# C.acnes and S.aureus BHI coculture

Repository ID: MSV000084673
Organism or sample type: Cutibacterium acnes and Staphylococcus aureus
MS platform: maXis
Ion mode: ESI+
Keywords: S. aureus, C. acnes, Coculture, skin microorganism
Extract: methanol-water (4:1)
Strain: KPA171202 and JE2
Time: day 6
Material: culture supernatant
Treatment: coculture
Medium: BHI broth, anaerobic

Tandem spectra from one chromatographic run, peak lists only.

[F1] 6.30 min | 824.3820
169.1322 : 59
205.0851 : 53
212.1030 : 370
216.1443 : 70
217.0843 : 90
229.1549 : 1000
230.1109 : 140
230.1590 : 238
231.1590 : 55
245.1162 : 135
284.1227 : 103
288.1181 : 163
309.1500 : 83
314.1454 : 78
343.1960 : 52
344.1858 : 67
358.1400 : 77
376.1536 : 114
385.2527 : 101
440.2497 : 571
441.2553 : 134
442.2587 : 87
445.1692 : 68
473.1716 : 162
487.1891 : 69
491.1778 : 521
492.1791 : 192
516.2148 : 93
534.2206 : 380
535.2314 : 89
544.2068 : 66
562.2107 : 303
563.2087 : 141
644.0126 : 59
647.3035 : 178
648.3098 : 96

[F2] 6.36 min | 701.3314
116.0756 : 82
167.0798 : 116
168.0648 : 106
183.1471 : 127
195.0867 : 127
201.1218 : 80
211.1454 : 77
212.1033 : 234
227.0681 : 168
229.1540 : 1000
230.1073 : 77
230.1579 : 107
244.1258 : 125
245.0756 : 155
245.1106 : 310
254.1509 : 73
288.1221 : 74
304.1624 : 69
316.1166 : 341
332.1435 : 245
376.1422 : 79
413.1713 : 93
440.2556 : 185
441.2512 : 103
470.2017 : 79
474.2705 : 112
500.2014 : 76
516.2086 : 130
532.2254 : 73
534.2166 : 223
535.2281 : 80
585.2690 : 76
631.2711 : 80
644.0042 : 154
647.3082 : 152
698.2726 : 71

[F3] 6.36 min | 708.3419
120.0810 : 114
139.0889 : 74
160.0804 : 50
212.1001 : 145
229.1540 : 1000
230.1556 : 109
231.1161 : 54
241.0819 : 221
242.0835 : 144
244.0910 : 51
244.1328 : 62
245.1115 : 193
259.0950 : 229
284.1286 : 67
288.1143 : 50
302.1341 : 115
309.1391 : 60
309.1651 : 49
311.2095 : 53
314.1481 : 49
326.2129 : 65
330.1286 : 202
332.1185 : 51
332.1618 : 64
408.1790 : 53
428.2223 : 50
440.2498 : 222
441.2527 : 123
448.1476 : 47
516.2148 : 79
534.2186 : 126
536.2211 : 60
554.0732 : 52
619.3113 : 48
622.0292 : 152
647.3116 : 60

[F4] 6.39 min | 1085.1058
199.1071 : 48
212.1024 : 50
227.1032 : 80
229.1178 : 66
229.1528 : 48
281.1176 : 50
308.2010 : 66
344.1805 : 1000
345.1837 : 185
346.1964 : 68
410.3928 : 56
440.2589 : 72
459.1716 : 48
472.2369 : 66
478.2424 : 46
496.3094 : 70
537.2973 : 54
583.3237 : 383
584.3324 : 46
585.3302 : 59
586.3318 : 47
627.3480 : 47
638.3521 : 82
639.3344 : 47
715.3443 : 54
848.4585 : 131
849.4775 : 46
891.4045 : 49
926.4894 : 361
927.4974 : 103
928.4793 : 57
1032.5944 : 83
1068.4991 : 50
1077.0748 : 51
1083.5647 : 50
1085.1201 : 50

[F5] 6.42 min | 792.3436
120.0832 : 72
132.1039 : 71
133.0596 : 99
136.0726 : 304
148.0606 : 89
167.0838 : 61
183.1393 : 76
203.1011 : 765
210.1121 : 67
215.1379 : 70
223.1095 : 84
224.0804 : 64
226.1210 : 65
227.1076 : 63
229.1535 : 127
270.1413 : 82
281.1041 : 79
303.1315 : 63
307.1262 : 87
319.1427 : 65
326.2053 : 62
336.1601 : 73
338.1371 : 168
339.1358 : 71
366.1698 : 87
406.1956 : 1000
407.1971 : 170
408.2476 : 85
409.1744 : 554
410.1707 : 126
438.0948 : 64
446.1532 : 60
455.1611 : 75
583.3206 : 74
745.1091 : 67
790.3279 : 80

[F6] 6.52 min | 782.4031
130.0695 : 39
144.0619 : 35
148.0606 : 77
185.0892 : 49
186.0782 : 34
189.0850 : 34
197.1277 : 51
203.1053 : 39
211.1181 : 37
212.0998 : 45
213.0857 : 73
215.1403 : 57
229.1600 : 84
230.0781 : 34
244.1273 : 93
245.1154 : 74
247.0940 : 37
255.1122 : 39
324.1292 : 38
325.0574 : 40
331.1325 : 38
341.1534 : 37
343.1696 : 39
344.1759 : 63
441.1824 : 52
482.1745 : 45
489.2230 : 35
527.2841 : 40
539.7442 : 37
583.3132 : 57
636.3402 : 36
654.3467 : 118
655.3480 : 77
661.3228 : 39
737.3777 : 98
782.4026 : 1000

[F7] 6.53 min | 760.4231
110.0692 : 55
114.0563 : 55
147.0773 : 113
185.0891 : 58
199.0997 : 50
201.1242 : 60
211.1417 : 60
215.1369 : 119
217.1289 : 91
226.1193 : 72
227.1015 : 62
229.1661 : 46
244.0934 : 54
244.1282 : 1000
245.1325 : 142
253.1343 : 51
264.1269 : 47
265.1951 : 98
266.1390 : 47
282.1452 : 50
293.1870 : 392
294.1868 : 80
300.0663 : 51
321.1805 : 355
322.1857 : 46
324.1516 : 46
330.1983 : 48
344.1801 : 80
353.1785 : 49
365.2165 : 64
408.2190 : 72
418.2323 : 263
419.2319 : 118
454.2001 : 57
517.2979 : 169
518.3120 : 63

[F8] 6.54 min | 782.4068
104.0543 : 65
172.0781 : 54
187.1017 : 60
189.0877 : 64
201.1191 : 76
203.0568 : 48
212.1009 : 52
227.1082 : 93
229.1486 : 137
230.1170 : 93
244.1261 : 80
275.0706 : 72
284.1469 : 53
330.1993 : 89
343.1949 : 61
344.1946 : 50
346.1348 : 45
369.2399 : 45
389.0807 : 46
390.1652 : 45
397.2144 : 45
411.1542 : 45
462.2447 : 56
479.2599 : 46
511.2809 : 45
551.2512 : 57
585.2332 : 47
636.3380 : 65
639.3626 : 48
654.3400 : 82
660.1872 : 52
703.3467 : 50
737.3943 : 72
765.3824 : 79
779.8422 : 50
782.4087 : 1000

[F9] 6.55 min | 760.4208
101.0730 : 60
119.0211 : 65
134.0623 : 61
136.0590 : 89
141.1057 : 59
147.0770 : 90
156.0847 : 59
171.0743 : 68
183.0753 : 64
199.1066 : 101
217.1128 : 75
217.1371 : 116
226.1235 : 165
227.1038 : 85
227.1370 : 68
228.0874 : 62
229.1545 : 108
244.1271 : 1000
245.1280 : 350
255.1407 : 66
265.1924 : 166
269.1486 : 90
276.1215 : 65
286.1753 : 58
293.1844 : 458
321.1844 : 213
338.1395 : 58
344.1839 : 130
352.1719 : 70
381.0025 : 63
404.0713 : 75
418.2280 : 93
419.2444 : 61
429.1729 : 64
437.1825 : 64
489.2884 : 65

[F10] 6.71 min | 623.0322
125.9920 : 36
247.9338 : 35
269.9372 : 37
287.9483 : 41
289.9444 : 62
290.9296 : 46
309.9513 : 35
331.9550 : 130
351.9602 : 98
353.9548 : 44
373.9647 : 39
393.9703 : 242
395.9675 : 39
413.9782 : 151
415.9731 : 127
455.9866 : 199
457.9816 : 73
475.9934 : 223
477.9886 : 386
478.9863 : 44
540.0058 : 1000
541.0089 : 128
558.0164 : 326
559.0218 : 43
623.0318 : 918

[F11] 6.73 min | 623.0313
269.9379 : 44
287.9481 : 56
289.9420 : 68
290.9276 : 49
291.9395 : 47
311.9476 : 39
329.9589 : 42
331.9553 : 116
333.9487 : 45
349.9637 : 36
351.9617 : 82
352.9447 : 36
353.9565 : 54
373.9640 : 45
393.9712 : 228
395.9676 : 55
413.9782 : 144
415.9733 : 142
455.9860 : 236
457.9855 : 81
475.9938 : 257
477.9888 : 409
478.9875 : 54
540.0062 : 1000
541.0107 : 122
558.0184 : 339
559.0192 : 52
623.0320 : 961

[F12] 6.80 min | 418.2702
100.0791 : 63
112.1111 : 1000
113.1161 : 75
113.9631 : 71
120.0833 : 87
123.1210 : 53
129.0621 : 55
136.0828 : 63
140.1403 : 62
146.0970 : 404
147.0998 : 107
151.0438 : 50
160.0796 : 50
171.0117 : 67
173.0805 : 52
176.0864 : 61
193.0933 : 57
203.1155 : 55
211.0882 : 70
211.1353 : 103
211.1813 : 52
217.1217 : 50
219.0929 : 49
225.1961 : 385
226.2025 : 50
237.0851 : 50
241.1002 : 56
275.1242 : 74
305.1458 : 57
305.1862 : 118
337.0637 : 53
365.8826 : 52
402.0495 : 49

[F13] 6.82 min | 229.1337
109.0776 : 40
124.0826 : 58
130.0621 : 37
131.0687 : 41
135.0577 : 36
136.0661 : 118
153.9577 : 33
159.0916 : 195
171.0875 : 42
184.1126 : 36
185.1079 : 82
186.1131 : 58
199.0841 : 32
201.1372 : 51
212.1070 : 34
213.1033 : 126
214.1104 : 1000
215.1135 : 133
216.1165 : 41
229.1349 : 589

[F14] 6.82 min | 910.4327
115.0884 : 43
136.0747 : 39
146.0796 : 42
148.0592 : 39
212.1029 : 65
218.0637 : 37
221.1310 : 40
229.1589 : 78
230.1146 : 62
231.0998 : 37
237.0795 : 40
239.0996 : 57
244.1313 : 131
245.1169 : 113
279.1315 : 53
330.0616 : 45
344.1798 : 75
365.1135 : 37
383.2167 : 39
391.1547 : 49
405.1966 : 47
413.2391 : 38
472.2353 : 49
560.1920 : 44
597.1274 : 43
598.2660 : 42
601.2466 : 58
626.1925 : 39
627.2745 : 44
637.2806 : 57
668.1940 : 40
700.3173 : 40
739.2739 : 41
797.3463 : 82
798.3354 : 50
910.4337 : 1000

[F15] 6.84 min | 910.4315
147.0842 : 23
163.0793 : 23
167.1139 : 24
197.1221 : 23
199.1059 : 23
203.0674 : 23
215.1411 : 28
216.0583 : 25
216.1472 : 28
219.1082 : 23
226.1154 : 27
244.1322 : 44
245.0797 : 26
320.1728 : 27
355.2451 : 23
358.1679 : 29
359.0242 : 23
405.2198 : 29
425.2591 : 28
468.8214 : 29
470.1447 : 35
471.2185 : 28
488.2708 : 24
536.2469 : 25
537.2596 : 34
600.2628 : 26
622.0339 : 24
650.3331 : 33
651.4690 : 25
797.3530 : 141
798.3369 : 46
798.3743 : 74
799.3566 : 27
864.2767 : 28
908.3553 : 47
910.4326 : 1000

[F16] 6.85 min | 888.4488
136.0738 : 45
155.0813 : 77
183.1454 : 52
200.1536 : 40
211.0751 : 39
211.1384 : 51
229.1156 : 52
229.1549 : 457
230.1576 : 46
231.1618 : 40
233.0888 : 49
237.1154 : 48
243.1061 : 54
244.1310 : 92
245.1261 : 46
252.1372 : 136
286.1747 : 262
313.1026 : 40
324.1527 : 46
337.2200 : 73
344.1787 : 59
359.1634 : 334
360.1661 : 104
365.2118 : 61
383.2289 : 1000
384.2285 : 368
392.1502 : 49
433.1771 : 43
440.2453 : 45
464.1589 : 44
488.2031 : 56
506.2388 : 141
507.2311 : 56
514.2449 : 41
519.0760 : 43
827.4382 : 42

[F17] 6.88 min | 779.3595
120.0793 : 49
136.0749 : 44
157.1027 : 44
171.1435 : 38
183.1483 : 51
211.1411 : 35
214.1216 : 36
215.1357 : 51
224.0957 : 34
241.0874 : 45
244.1269 : 83
259.0971 : 38
270.1394 : 46
283.0956 : 39
295.1333 : 44
298.1917 : 62
343.1373 : 39
357.1771 : 38
366.1714 : 49
379.1648 : 34
383.1402 : 36
402.2095 : 42
408.0865 : 48
439.1980 : 34
472.2333 : 39
511.2208 : 36
511.2808 : 36
525.9236 : 33
610.2906 : 43
613.7623 : 39
634.2770 : 35
651.3273 : 39
680.2912 : 354
681.2927 : 111
682.2923 : 53
779.3611 : 1000

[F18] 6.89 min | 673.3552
136.0618 : 43
155.0827 : 40
157.1021 : 49
187.1012 : 36
229.1160 : 59
229.1499 : 65
230.1120 : 95
230.1541 : 44
244.1317 : 63
245.0782 : 37
245.1160 : 97
251.1373 : 36
252.1353 : 41
266.1151 : 62
284.0916 : 37
300.0998 : 49
301.1428 : 44
320.1190 : 38
322.1752 : 41
332.1591 : 37
334.1710 : 51
402.2344 : 61
417.2151 : 38
419.2099 : 47
448.2360 : 41
462.2310 : 113
469.2075 : 43
472.2505 : 41
545.2875 : 292
546.2883 : 90
547.3002 : 51
557.1756 : 37
599.2608 : 42
628.3267 : 192
629.3452 : 77
673.3550 : 1000

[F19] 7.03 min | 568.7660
127.0834 : 45
141.1027 : 98
155.0824 : 120
155.1170 : 44
169.0931 : 99
183.1133 : 80
183.1575 : 44
186.1240 : 1000
187.1272 : 100
197.1277 : 60
201.1235 : 364
213.1581 : 38
214.1190 : 200
229.1155 : 97
230.1167 : 52
243.1334 : 61
256.1291 : 57
266.1497 : 89
284.1249 : 750
285.1228 : 56
299.0993 : 66
300.1554 : 44
312.1561 : 319
313.1609 : 81
328.1966 : 39
330.1600 : 64
369.2153 : 171
383.2017 : 43
397.2083 : 369
398.2023 : 69
428.1472 : 84
429.2350 : 106
468.2831 : 56
469.2878 : 52
496.2798 : 171
497.2817 : 39

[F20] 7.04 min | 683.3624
133.0600 : 40
213.0843 : 56
230.1131 : 1000
231.1168 : 160
243.1363 : 44
244.1296 : 72
327.1912 : 35
355.1857 : 112
454.2541 : 37
622.0244 : 59

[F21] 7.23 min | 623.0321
125.9909 : 34
269.9375 : 33
287.9473 : 55
289.9424 : 56
290.9260 : 50
291.9395 : 38
309.9497 : 35
329.9574 : 46
331.9545 : 122
333.9490 : 35
351.9592 : 90
353.9543 : 47
373.9647 : 48
393.9704 : 225
395.9657 : 39
413.9756 : 140
415.9720 : 148
455.9876 : 210
457.9834 : 72
475.9944 : 234
477.9888 : 380
478.9872 : 55
540.0054 : 1000
541.0082 : 106
558.0170 : 358
559.0184 : 40
623.0321 : 969

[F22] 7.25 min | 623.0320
269.9359 : 40
287.9478 : 49
289.9443 : 56
290.9268 : 41
291.9403 : 43
309.9519 : 34
331.9536 : 128
351.9587 : 88
352.9453 : 38
353.9559 : 41
373.9649 : 38
393.9698 : 219
395.9672 : 53
413.9767 : 114
415.9735 : 157
455.9874 : 180
457.9829 : 77
475.9940 : 205
477.9897 : 403
478.9861 : 41
540.0060 : 966
541.0112 : 103
558.0171 : 328
559.0226 : 43
623.0322 : 1000

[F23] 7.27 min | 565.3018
141.1003 : 145
155.0824 : 96
159.0791 : 64
169.0951 : 160
173.1273 : 78
186.1237 : 1000
193.0959 : 332
199.0761 : 60
201.1219 : 529
214.1179 : 315
221.0910 : 163
221.1181 : 69
226.1187 : 229
229.1160 : 82
230.1138 : 321
231.1179 : 87
256.1298 : 87
266.1462 : 73
284.1226 : 692
300.1596 : 70
312.1558 : 272
313.1604 : 61
330.1661 : 141
339.1986 : 84
369.2148 : 205
397.2060 : 387
398.2087 : 87
399.2188 : 63
429.2316 : 81
446.2016 : 111
449.2021 : 64
451.2245 : 64
468.2808 : 76
469.2373 : 73
478.2699 : 76
496.2719 : 181

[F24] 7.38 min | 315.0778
97.0299 : 65
135.0319 : 47
152.0551 : 1000
153.0409 : 122
153.0570 : 107
216.1056 : 38
217.1196 : 31
242.0798 : 41
255.1380 : 41
267.0706 : 31
269.1375 : 33
289.1052 : 38
297.1027 : 32
313.1243 : 33

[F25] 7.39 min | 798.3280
141.0542 : 24
229.1608 : 29
354.1433 : 32
362.1325 : 37
363.1422 : 34
372.1505 : 41
373.1630 : 40
383.2224 : 25
388.1449 : 46
397.1901 : 31
413.1969 : 28
415.1573 : 24
441.1667 : 72
442.1824 : 37
459.1863 : 718
460.1884 : 210
461.1844 : 64
529.2083 : 23
539.1707 : 33
556.2034 : 30
557.1922 : 31
558.1920 : 41
568.2321 : 42
574.2113 : 98
575.2158 : 49
576.2231 : 25
659.2791 : 23
711.2994 : 31
712.2990 : 35
737.3265 : 23
755.3411 : 23
780.3235 : 65
782.3178 : 33
798.3311 : 1000

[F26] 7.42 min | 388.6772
106.0523 : 51
120.0522 : 46
130.0381 : 53
136.0760 : 675
137.0025 : 46
139.0417 : 51
143.0887 : 46
149.0236 : 113
159.0775 : 277
165.0299 : 44
178.0843 : 46
185.0903 : 68
185.1766 : 49
187.0705 : 82
188.1474 : 63
193.0409 : 48
197.1299 : 837
199.1311 : 83
203.1025 : 1000
204.1072 : 86
211.1404 : 57
215.1464 : 48
216.8732 : 44
223.1377 : 45
225.1203 : 154
233.1354 : 45
234.1274 : 46
239.1765 : 80
267.1312 : 67
289.0415 : 54
304.1166 : 46
339.0837 : 48
340.1554 : 53
341.1474 : 54
342.1653 : 44

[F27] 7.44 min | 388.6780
105.0685 : 38
106.0457 : 45
122.1086 : 35
136.0741 : 430
137.0762 : 155
141.0618 : 40
145.0722 : 33
149.0786 : 36
155.0169 : 97
155.0852 : 36
159.0780 : 163
171.0101 : 91
173.0547 : 41
185.0920 : 82
187.0746 : 64
194.1310 : 33
197.1265 : 551
198.1301 : 94
199.0786 : 36
203.1033 : 1000
204.1067 : 86
223.1328 : 33
225.0620 : 45
225.1211 : 120
226.1214 : 46
233.1290 : 41
245.0898 : 33
258.1382 : 37
264.0619 : 44
276.1334 : 47
294.1412 : 53
298.0920 : 44
339.0673 : 37
340.1496 : 108
365.1783 : 41
366.1617 : 58

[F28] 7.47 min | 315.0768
97.0289 : 41
110.0355 : 42
116.9740 : 48
135.0269 : 107
149.0933 : 38
151.0568 : 42
152.0564 : 1000
153.0389 : 141
193.1232 : 41
196.0640 : 55
203.0936 : 48
225.0361 : 43
226.1038 : 39
229.0835 : 37
233.0493 : 38
255.1546 : 42
256.1279 : 37
290.8958 : 37

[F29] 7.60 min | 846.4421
119.0851 : 568
120.0860 : 37
135.0790 : 235
281.1395 : 169
415.2099 : 454
416.2118 : 86
437.1923 : 1000
438.2040 : 49

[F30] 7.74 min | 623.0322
125.9909 : 38
248.9795 : 33
269.9399 : 40
287.9466 : 47
289.9436 : 70
290.9273 : 58
291.9384 : 51
331.9532 : 114
333.9503 : 36
351.9599 : 97
353.9558 : 51
373.9638 : 35
391.9765 : 33
393.9697 : 220
395.9684 : 41
413.9751 : 174
415.9719 : 158
455.9873 : 199
457.9835 : 63
475.9919 : 245
477.9891 : 400
478.9888 : 50
540.0062 : 1000
541.0089 : 107
558.0167 : 345
559.0168 : 34
623.0317 : 912

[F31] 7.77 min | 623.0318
269.9375 : 42
287.9476 : 39
289.9424 : 73
290.9277 : 40
329.9589 : 44
331.9533 : 127
333.9488 : 39
351.9604 : 107
353.9555 : 55
373.9627 : 46
393.9699 : 223
395.9653 : 46
413.9776 : 146
415.9725 : 135
455.9876 : 223
457.9816 : 57
475.9933 : 221
477.9902 : 404
478.9846 : 35
540.0058 : 1000
541.0087 : 118
558.0163 : 312
559.0167 : 43
623.0321 : 911

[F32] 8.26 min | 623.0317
125.9910 : 40
287.9507 : 41
289.9442 : 66
291.9409 : 35
292.9235 : 39
329.9597 : 39
331.9538 : 114
349.9612 : 38
351.9602 : 67
352.9424 : 38
353.9546 : 56
393.9704 : 225
395.9661 : 43
413.9758 : 120
415.9734 : 140
455.9868 : 208
457.9838 : 59
475.9939 : 252
477.9898 : 415
478.9921 : 43
540.0056 : 1000
541.0086 : 119
558.0169 : 378
559.0173 : 47
623.0316 : 976

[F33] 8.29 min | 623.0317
269.9366 : 48
274.9325 : 34
287.9469 : 63
289.9430 : 65
291.9396 : 53
329.9561 : 51
331.9529 : 116
333.9481 : 38
349.9622 : 36
351.9590 : 98
352.9457 : 41
353.9524 : 58
373.9651 : 51
391.9773 : 38
393.9709 : 236
395.9688 : 39
413.9780 : 154
415.9734 : 142
416.9616 : 38
455.9869 : 243
457.9852 : 57
475.9935 : 205
477.9890 : 453
478.9844 : 48
540.0066 : 1000
541.0093 : 126
558.0173 : 333
559.0201 : 34
623.0319 : 973

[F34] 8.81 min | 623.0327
287.9458 : 39
289.9440 : 69
290.9279 : 41
291.9388 : 38
331.9536 : 113
351.9608 : 67
353.9539 : 44
373.9660 : 44
393.9700 : 225
395.9659 : 46
413.9767 : 139
415.9722 : 138
455.9885 : 211
457.9837 : 49
475.9948 : 192
477.9890 : 365
478.9881 : 45
540.0062 : 981
541.0104 : 107
558.0173 : 373
559.0197 : 49
623.0320 : 1000

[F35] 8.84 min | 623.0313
125.9916 : 36
247.9331 : 35
269.9382 : 51
274.9318 : 40
287.9474 : 57
289.9431 : 82
290.9270 : 39
291.9390 : 56
311.9460 : 34
329.9574 : 48
331.9535 : 114
333.9519 : 51
351.9594 : 95
352.9462 : 35
353.9545 : 55
373.9654 : 62
391.9742 : 39
393.9693 : 206
395.9688 : 38
413.9767 : 174
415.9728 : 156
416.9627 : 36
455.9874 : 195
457.9812 : 76
475.9942 : 248
477.9896 : 344
478.9886 : 41
540.0063 : 1000
541.0087 : 134
558.0175 : 340
559.0196 : 43
623.0332 : 932

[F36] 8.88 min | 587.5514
129.0616 : 65
148.0594 : 70
155.1136 : 57
169.1291 : 55
175.0775 : 66
178.0863 : 67
225.9391 : 60
242.2184 : 57
244.1291 : 67
263.0600 : 84
269.9954 : 56
279.1504 : 70
283.2686 : 74
294.1892 : 57
312.1991 : 153
389.1110 : 56
426.1980 : 63
430.1996 : 61
475.9938 : 93
534.0833 : 58
558.0159 : 386
559.0280 : 107
563.2776 : 84
585.0638 : 70
586.0471 : 290
587.5496 : 1000

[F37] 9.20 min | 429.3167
98.1027 : 28
121.0992 : 28
135.1136 : 27
137.0710 : 200
147.0775 : 30
153.0038 : 29
155.0159 : 101
156.0175 : 39
160.0811 : 36
167.0496 : 38
171.0138 : 346
172.0108 : 37
182.1254 : 42
185.0640 : 47
219.0328 : 32
239.1272 : 40
247.1352 : 28
249.1663 : 26
311.1121 : 26
336.1658 : 28
387.1898 : 47
429.3190 : 1000

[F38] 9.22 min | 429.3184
109.0959 : 22
112.0496 : 22
113.0607 : 23
116.0755 : 22
137.0720 : 58
154.1247 : 24
155.0186 : 118
155.8548 : 21
170.0580 : 24
171.0140 : 137
172.0125 : 34
174.0963 : 21
182.1261 : 80
188.0795 : 27
200.1042 : 23
209.1030 : 21
213.0582 : 30
216.1420 : 21
221.1654 : 48
229.0588 : 22
247.0455 : 21
249.1625 : 43
383.2402 : 21
387.1935 : 78
399.1993 : 22
408.2166 : 22
429.3195 : 1000

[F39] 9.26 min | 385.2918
109.0980 : 56
113.0241 : 53
156.0315 : 59
158.1435 : 54
162.9275 : 55
168.0467 : 51
175.0697 : 54
184.0793 : 67
185.0834 : 52
228.0626 : 52
238.1380 : 51
383.1754 : 104
383.2077 : 53
385.2904 : 1000

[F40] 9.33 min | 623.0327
269.9372 : 50
287.9489 : 46
289.9430 : 53
290.9273 : 42
291.9392 : 39
311.9511 : 37
329.9588 : 36
331.9538 : 123
333.9494 : 39
351.9618 : 87
352.9448 : 36
353.9548 : 49
373.9659 : 45
391.9757 : 40
393.9709 : 218
395.9686 : 45
413.9768 : 155
415.9720 : 138
455.9872 : 181
457.9834 : 56
475.9932 : 218
477.9895 : 409
478.9879 : 48
540.0063 : 1000
541.0084 : 129
558.0168 : 331
559.0258 : 37
623.0322 : 952
